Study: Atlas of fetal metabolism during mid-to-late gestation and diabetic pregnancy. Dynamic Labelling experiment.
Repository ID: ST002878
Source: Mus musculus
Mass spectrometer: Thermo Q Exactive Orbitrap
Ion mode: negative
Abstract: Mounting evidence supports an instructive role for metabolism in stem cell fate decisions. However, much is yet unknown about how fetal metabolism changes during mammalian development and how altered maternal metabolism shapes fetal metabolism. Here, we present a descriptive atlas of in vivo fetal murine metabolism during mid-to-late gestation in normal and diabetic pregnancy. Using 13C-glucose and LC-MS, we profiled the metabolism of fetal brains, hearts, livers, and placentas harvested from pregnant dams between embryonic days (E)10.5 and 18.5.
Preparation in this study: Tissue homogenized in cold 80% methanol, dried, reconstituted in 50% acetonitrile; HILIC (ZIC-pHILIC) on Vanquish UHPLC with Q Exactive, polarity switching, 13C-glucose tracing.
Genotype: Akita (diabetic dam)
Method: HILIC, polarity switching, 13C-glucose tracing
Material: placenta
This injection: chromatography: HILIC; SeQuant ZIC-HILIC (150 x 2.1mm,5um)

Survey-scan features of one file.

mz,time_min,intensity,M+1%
173.9561,7.89,4.4e4,-
366.9912,7.89,4.2e4,-
246.1449,7.89,4.0e4,-
276.1096,7.89,3.7e4,-
155.9455,7.89,3.7e4,-
261.0275,7.89,2.8e4,-
383.1182,7.89,2.2e4,-
156.9426,7.89,2.2e4,-
523.0746,7.89,2.0e4,-
242.0774,7.89,1.9e4,-
216.1342,7.95,1.4e5,-
232.9235,7.95,8.4e4,-
426.1602,7.95,7.4e4,-
210.0273,7.95,6.9e4,-
190.0167,7.95,5.8e4,-
138.0271,7.95,5.1e4,-
190.9714,7.95,3.2e4,-
206.0455,7.95,2.9e4,-
160.9607,7.95,2.8e4,-
425.1287,7.95,2.5e4,-
294.9025,7.95,1.7e4,-
650.0360,8.01,2.2e5,-
258.0375,8.01,1.7e5,-
253.0491,8.01,1.5e5,-
644.0277,8.01,1.3e5,-
341.1076,8.01,1.2e5,16
282.0377,8.01,1.1e5,-
243.0475,8.01,1.0e5,-
208.9334,8.01,6.7e4,-
305.5426,8.01,6.2e4,-
455.1522,8.01,4.3e4,-
404.1028,8.01,4.3e4,-
226.9951,8.01,4.1e4,-
343.1233,8.01,4.1e4,-
210.9305,8.01,2.9e4,-
215.0551,8.01,2.1e4,-
183.9662,8.01,1.9e4,-
74.9893,8.01,1.7e4,-
172.9690,8.01,1.7e4,-
138.0546,8.01,1.6e4,-
251.0026,8.07,1.7e5,-
427.0407,8.07,1.6e5,-
221.0655,8.07,1.5e5,-
290.0873,8.07,1.5e5,-
396.1132,8.07,8.7e4,-
635.1195,8.07,8.2e4,-
194.9046,8.07,6.9e4,-
122.0233,8.07,6.2e4,-
588.0730,8.07,5.8e4,-
401.0042,8.07,4.8e4,-
166.0133,8.07,3.8e4,-
151.5192,8.07,3.3e4,-
448.1114,8.07,2.4e4,-
281.0868,8.07,2.4e4,-
215.0662,8.07,2.4e4,-
331.0708,8.07,2.2e4,-
199.0963,8.07,1.6e4,-
260.0879,8.12,1.6e5,-
769.0732,8.12,1.5e5,-
511.1045,8.12,1.4e5,-
324.9442,8.12,1.3e5,-
171.9994,8.12,1.2e5,-
246.9670,8.12,1.1e5,-
791.0548,8.12,1.1e5,-
239.0332,8.12,8.5e4,-
267.9572,8.12,6.9e4,-
337.0765,8.12,6.8e4,-
202.0709,8.12,6.7e4,-
228.9564,8.12,4.9e4,-
194.0375,8.12,4.6e4,-
160.0237,8.12,2.8e4,-
139.0499,8.12,2.4e4,-
185.1105,8.12,2.1e4,-
149.0593,8.12,1.6e4,-
466.0119,8.18,1.5e5,-
198.0524,8.18,1.4e5,-
589.0210,8.18,1.1e5,-
263.9412,8.18,1.1e5,-
201.9850,8.18,9.3e4,-
346.9754,8.18,8.8e4,-
290.9667,8.18,8.1e4,-
210.9855,8.18,7.6e4,-
201.0505,8.18,7.3e4,-
140.0702,8.18,6.7e4,-
571.1258,8.18,6.5e4,-
392.0116,8.18,5.9e4,-
78.9551,8.18,5.9e4,-
384.9650,8.18,5.5e4,-
497.1000,8.18,5.1e4,-
281.9515,8.18,4.9e4,-
123.9006,8.18,3.9e4,-
279.9149,8.18,3.1e4,-
324.9936,8.18,2.9e4,-
488.1465,8.18,2.8e4,-
306.0673,8.18,1.8e4,-
313.0032,8.18,1.8e4,-
180.0029,8.23,1.6e5,-
444.0303,8.23,1.6e5,-
351.0983,8.23,1.2e5,-
306.9881,8.23,9.5e4,-
